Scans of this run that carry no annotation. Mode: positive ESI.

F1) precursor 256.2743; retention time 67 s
251.8674 36.6
242.9113 37.4
235.9328 45.5
217.9285 28.5
216.9307 30.9
200.9400 37.4
199.9176 35.8
198.9339 28.5
198.9132 100.0
191.9500 27.6
187.1383 33.3
184.9664 35.8
183.9159 35.0
182.9149 39.8
178.9236 32.5
158.9252 36.6
144.0763 33.3
143.9450 44.7
128.0206 31.7
113.0696 40.6
109.0613 29.3
105.9432 31.7

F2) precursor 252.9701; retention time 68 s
236.9479 83.2
235.9604 48.7
234.9476 100.0
221.9132 40.7
218.9552 48.7
216.9835 43.4
216.9393 77.9
214.9536 31.0
205.9055 38.1
200.9208 31.0
198.9320 78.8
195.9108 33.6
186.9941 40.7
183.9123 38.1
180.9123 37.2
179.1418 31.0
171.9299 54.0
159.9884 39.8
153.0268 31.9
140.0436 31.9
136.1702 34.5
83.9396 31.0

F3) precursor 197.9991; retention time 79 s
194.9053 26.0
176.9716 72.3
174.9713 100.0
158.9670 44.5
156.9612 31.1
141.9743 53.8
140.9544 31.1
139.9492 29.4
138.9501 60.5
134.9372 31.9
120.9548 24.4
116.9326 37.0
113.9389 36.1

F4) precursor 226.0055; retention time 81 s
200.9432 41.5
184.9635 32.2
183.0117 33.1
182.9794 36.5
178.9099 30.5
170.1051 27.1
156.9725 46.6
153.9711 43.2
148.9547 33.1
145.0023 40.7
142.9556 32.2
140.9328 26.3
138.9655 100.0
132.9586 33.9
128.9477 36.5
122.9484 37.3
120.9505 29.7
116.9693 54.2
114.9542 29.7
107.0441 32.2
101.9518 30.5
98.9635 36.5

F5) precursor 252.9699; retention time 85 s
236.9460 26.3
235.8718 11.2
234.9648 57.9
234.9421 100.0
218.9435 30.3
217.9218 30.3
216.9362 43.4
214.9157 29.0
210.9224 29.0
200.9181 27.6
199.9206 23.0
198.9289 45.4
196.9207 29.0
194.9065 29.0
182.9096 25.7
138.9599 33.5
135.9405 25.0
131.0470 4.6
122.9685 23.0
121.0996 22.4
83.0358 26.3

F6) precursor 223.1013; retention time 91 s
210.8821 38.0
209.9438 48.8
209.0162 19.8
198.8584 34.7
184.9694 34.7
173.9560 38.8
166.9224 34.7
165.8979 30.6
156.9718 30.6
153.0246 37.2
148.9623 27.3
147.9655 35.5
143.8855 30.6
138.9637 73.5
137.0661 18.2
136.9729 35.5
134.9387 33.9
126.9690 20.7
121.0427 34.7
120.9508 100.0
115.9793 32.2
114.1433 21.5

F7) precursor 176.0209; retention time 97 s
165.9875 25.3
161.1182 28.2
158.9588 51.2
156.9614 100.0
150.9548 28.8
143.0747 26.5
141.0346 21.8
140.9566 31.2
139.9487 23.5
138.9629 24.7
138.9425 25.9
134.9420 12.9
128.0161 24.1
126.0041 25.9
122.9441 30.6
117.9877 22.9
117.9315 19.4
116.9888 5.3
116.9737 26.5
112.9237 20.6
97.9564 29.4
90.9722 15.3

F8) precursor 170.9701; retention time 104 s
154.9386 33.6
144.9786 42.4
138.9506 32.0
135.9359 23.2
134.9399 44.0
132.0012 23.2
117.9446 30.4
116.9312 100.0

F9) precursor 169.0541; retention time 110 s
153.0001 27.9
152.9558 30.2
138.9461 23.5
134.9421 100.0
116.9326 97.8
115.9644 35.3

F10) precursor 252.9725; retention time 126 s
236.9362 17.9
235.9420 27.4
234.9497 30.3
219.9281 20.2
218.9478 23.8
218.8933 17.9
217.9315 20.8
216.9396 49.4
211.0581 29.2
200.9236 19.6
199.9277 24.4
199.0546 14.3
198.9254 100.0
196.9457 25.0
174.9863 21.4
168.9184 14.9
166.9556 25.6
146.9574 29.8
138.9575 19.6
135.0530 25.6
107.9645 28.0
96.0763 19.0

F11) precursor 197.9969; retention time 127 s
194.9897 25.4
176.9728 33.3
174.9749 30.5
166.9735 21.5
159.0707 7.9
158.9779 20.9
158.8198 7.3
157.0190 5.6
156.9598 100.0
153.0070 19.2
152.9529 11.3
149.9670 19.2
146.9695 16.4
145.1030 27.7
140.9518 15.8
139.9517 6.8
138.9512 89.3
134.9466 25.4
118.8909 12.4
116.9306 27.1

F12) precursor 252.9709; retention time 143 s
236.9410 27.9
234.9452 100.0
232.9373 13.2
217.9345 50.4
216.9327 81.4
212.9013 50.4
208.9315 31.8
200.9256 62.8
198.9281 86.0
185.1182 35.7
184.9801 26.4
180.9169 34.1
166.9120 26.4
164.9327 25.6
158.9254 28.7
155.9510 38.0
140.9259 41.1
138.9740 34.9
118.9257 29.5
116.9716 44.2
53.9529 40.3

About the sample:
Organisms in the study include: Acropora, Porites
Instrument: maXis
Method: maXis qTOF positive mode
Material: coral or algae tissue disc
Extract: 70% methanol
Setting: Starbuck island
Transect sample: E
Dataset: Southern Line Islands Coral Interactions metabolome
